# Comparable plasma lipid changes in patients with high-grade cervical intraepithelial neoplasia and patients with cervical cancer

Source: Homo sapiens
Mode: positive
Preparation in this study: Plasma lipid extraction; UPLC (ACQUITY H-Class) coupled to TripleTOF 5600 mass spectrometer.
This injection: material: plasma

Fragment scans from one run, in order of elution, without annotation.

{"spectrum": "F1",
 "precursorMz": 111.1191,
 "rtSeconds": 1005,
 "data": [[69.071, 100], [68.050, 64], [69.075, 64], [70.066, 64], [83.059, 64], [111.118, 64], [55.055, 32], [55.059, 32], [67.052, 32], [68.055, 32], [69.054, 32], [70.071, 32], [82.999, 32], [85.893, 32], [96.066, 32]]}

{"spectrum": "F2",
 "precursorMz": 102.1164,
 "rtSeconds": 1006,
 "data": [[60.048, 100], [60.085, 91], [74.098, 46], [74.101, 35], [74.095, 26], [58.066, 22]]}

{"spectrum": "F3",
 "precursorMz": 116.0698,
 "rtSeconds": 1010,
 "data": [[74.098, 100], [72.083, 5]]}

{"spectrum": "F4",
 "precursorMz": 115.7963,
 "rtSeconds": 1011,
 "data": [[74.098, 100], [72.082, 5]]}

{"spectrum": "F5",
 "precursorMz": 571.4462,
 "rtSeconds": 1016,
 "data": [[571.444, 100], [513.287, 21], [562.911, 15]]}

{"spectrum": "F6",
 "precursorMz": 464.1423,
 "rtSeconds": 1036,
 "data": [[464.145, 100], [447.127, 69], [447.103, 43], [464.139, 43], [447.115, 30], [431.083, 24]]}

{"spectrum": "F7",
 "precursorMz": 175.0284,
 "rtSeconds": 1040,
 "data": [[175.031, 100], [157.972, 65], [175.025, 65], [115.080, 48], [116.975, 48], [134.004, 48], [59.063, 32], [97.988, 32], [115.093, 32], [133.999, 32], [157.137, 32]]}

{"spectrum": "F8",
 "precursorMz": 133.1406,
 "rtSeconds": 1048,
 "data": [[133.142, 100], [133.137, 55], [87.103, 27], [72.087, 14], [86.096, 9], [59.061, 4], [72.082, 4], [73.050, 4], [73.069, 4], [86.108, 4], [86.929, 4], [88.018, 4], [90.088, 4], [91.055, 4], [116.158, 4]]}

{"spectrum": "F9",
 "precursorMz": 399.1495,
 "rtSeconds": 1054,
 "data": [[399.148, 100], [59.065, 40], [59.061, 26], [59.071, 26]]}

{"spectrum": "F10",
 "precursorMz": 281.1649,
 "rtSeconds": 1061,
 "data": [[281.167, 100], [151.025, 40], [150.027, 35], [149.018, 30], [149.023, 30], [150.023, 30], [207.082, 30], [207.090, 25], [206.095, 15]]}

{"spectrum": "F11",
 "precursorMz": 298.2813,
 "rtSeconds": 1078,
 "data": [[298.283, 100], [298.279, 50], [266.260, 25], [248.244, 13], [266.250, 13], [266.264, 13], [136.117, 8], [178.159, 8], [238.162, 8], [248.238, 8], [282.051, 8]]}

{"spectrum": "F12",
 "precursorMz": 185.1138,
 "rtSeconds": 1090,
 "data": [[185.113, 100], [84.079, 11], [59.063, 6]]}

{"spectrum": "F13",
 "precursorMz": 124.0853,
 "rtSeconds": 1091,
 "data": [[124.085, 100], [124.082, 41], [83.000, 18], [82.998, 9], [82.994, 4], [83.057, 4], [89.063, 4], [101.007, 4], [107.065, 4], [111.010, 4]]}

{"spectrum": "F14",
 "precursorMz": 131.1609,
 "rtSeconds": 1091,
 "data": [[131.162, 100], [131.157, 43], [75.104, 9], [57.078, 5], [60.045, 5], [69.035, 5], [72.051, 5], [74.097, 5], [87.002, 5], [88.111, 5], [89.107, 5], [89.114, 5], [112.922, 5]]}

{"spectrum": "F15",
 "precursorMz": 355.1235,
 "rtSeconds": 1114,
 "data": [[355.120, 100], [59.061, 12], [254.961, 12], [262.982, 12], [267.224, 12], [268.978, 12]]}

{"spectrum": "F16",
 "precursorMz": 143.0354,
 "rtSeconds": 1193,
 "data": [[84.084, 100], [101.011, 84], [84.081, 67], [101.108, 67], [82.998, 51], [101.105, 51], [59.069, 33], [101.007, 33], [101.036, 33]]}
